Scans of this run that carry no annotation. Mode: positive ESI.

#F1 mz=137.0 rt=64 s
* 81.7,48
* 88.5,54
* 88.5,54
* 90.5,391
* 91.0,87
* 91.5,56
* 98.0,999
* 98.5,59
* 99.0,90
* 99.5,256
* 100.5,56
* 107.0,408
* 107.0,49
* 107.5,123
* 108.0,63
* 108.5,64
* 109.0,60
* 116.0,207
* 118.5,55
* 120.0,75
* 122.0,49
* 134.9,50

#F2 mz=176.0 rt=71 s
* 62.8,61
* 90.5,299
* 91.5,166
* 98.0,521
* 99.0,115
* 99.5,236
* 100.5,64
* 101.0,252
* 107.0,464
* 107.5,69
* 108.0,114
* 116.0,240
* 120.3,67
* 129.5,95
* 137.0,999
* 137.5,162
* 138.0,158
* 138.5,99
* 145.0,117
* 146.0,383
* 157.0,107
* 157.5,72

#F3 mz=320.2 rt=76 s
* 46.3,71
* 75.9,54
* 79.7,54
* 121.7,64
* 150.0,55
* 162.9,52
* 163.0,999
* 165.0,57
* 165.0,80
* 181.0,79
* 183.0,68
* 187.0,84
* 207.1,55
* 241.0,739
* 242.0,170
* 242.8,67
* 243.0,61
* 243.8,57
* 245.0,71
* 247.3,61
* 259.0,96
* 259.1,67

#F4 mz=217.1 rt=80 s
* 98.0,167
* 99.0,135
* 99.5,203
* 107.0,209
* 129.5,91
* 135.0,228
* 137.0,999
* 137.1,90
* 138.0,400
* 138.5,128
* 139.0,136
* 141.0,120
* 146.0,863
* 147.0,139
* 148.5,99
* 175.9,90
* 176.0,261
* 178.9,299
* 179.0,97
* 197.0,91
* 217.0,122
* 217.1,460

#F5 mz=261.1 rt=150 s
* 94.9,97
* 109.1,80
* 115.1,116
* 138.8,80
* 139.9,92
* 163.0,138
* 178.9,119
* 183.5,85
* 184.0,78
* 185.9,87
* 187.0,145
* 196.0,75
* 219.1,78
* 221.9,77
* 223.9,80
* 229.1,92
* 237.0,136
* 240.2,78
* 244.0,75
* 251.9,95
* 258.2,90
* 261.1,999

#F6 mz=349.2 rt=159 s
* 165.3,33
* 166.9,33
* 196.9,31
* 199.0,31
* 202.2,33
* 210.9,33
* 215.0,38
* 224.9,31
* 225.1,36
* 258.9,33
* 264.9,32
* 269.0,36
* 271.1,36
* 286.0,33
* 288.9,44
* 309.0,32
* 320.1,32
* 347.2,34
* 347.2,41
* 348.9,34
* 349.1,60
* 349.2,999

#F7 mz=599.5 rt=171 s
* 133.1,77
* 140.1,82
* 215.0,74
* 244.9,84
* 348.3,77
* 399.2,77
* 427.9,77
* 435.4,95
* 442.8,102
* 455.0,93
* 469.9,74
* 473.3,74
* 480.9,75
* 518.1,82
* 528.5,74
* 537.0,92
* 544.6,98
* 566.2,74
* 582.3,82
* 597.3,74
* 599.2,87
* 599.5,999

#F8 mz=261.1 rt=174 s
* 113.0,97
* 134.9,77
* 149.2,70
* 163.0,124
* 164.0,82
* 181.1,136
* 181.6,92
* 182.0,70
* 183.1,86
* 183.2,150
* 187.0,91
* 199.0,159
* 199.6,89
* 202.0,70
* 203.7,97
* 207.0,83
* 219.9,85
* 232.1,80
* 258.3,74
* 259.1,82
* 261.1,999
* 261.3,70

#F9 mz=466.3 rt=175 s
* 154.8,75
* 159.1,73
* 200.0,69
* 205.1,67
* 213.2,71
* 237.2,73
* 284.9,78
* 292.2,73
* 316.2,86
* 319.2,132
* 337.3,295
* 338.2,132
* 412.3,999
* 413.3,227
* 414.3,127
* 430.3,470
* 431.3,260
* 432.3,134
* 448.3,131
* 463.2,96
* 466.3,96
* 466.5,113

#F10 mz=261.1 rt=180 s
* 59.5,86
* 152.0,82
* 179.1,94
* 181.0,82
* 182.0,89
* 183.1,806
* 198.0,89
* 204.0,91
* 211.9,89
* 218.6,101
* 219.1,87
* 221.1,92
* 222.0,97
* 229.1,87
* 237.9,92
* 240.0,87
* 240.0,118
* 244.7,121
* 245.0,91
* 259.1,185
* 261.1,999
* 261.3,142

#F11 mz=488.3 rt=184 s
* 155.0,52
* 188.9,41
* 345.2,47
* 371.0,40
* 372.7,36
* 384.8,38
* 394.2,40
* 397.3,44
* 413.3,212
* 414.3,79
* 441.2,45
* 442.0,46
* 449.3,37
* 450.1,50
* 451.2,40
* 468.3,43
* 470.3,77
* 471.3,49
* 472.3,37
* 474.2,36
* 488.1,37
* 488.3,999

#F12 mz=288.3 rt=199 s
* 92.5,64
* 95.1,65
* 133.0,81
* 140.1,70
* 155.1,61
* 158.1,95
* 192.1,77
* 207.2,74
* 215.0,62
* 217.6,74
* 220.9,77
* 233.1,65
* 244.3,61
* 254.9,71
* 259.1,69
* 273.2,61
* 286.3,61
* 286.3,336
* 288.0,98
* 288.1,67
* 288.2,64
* 288.3,999

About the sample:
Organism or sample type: Cyanobacteria
Instrument: maXis
Preparation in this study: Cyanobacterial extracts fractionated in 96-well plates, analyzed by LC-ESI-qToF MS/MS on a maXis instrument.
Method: LC-ESI-qToF MS/MS, maXis
Project: Cyanobacteria
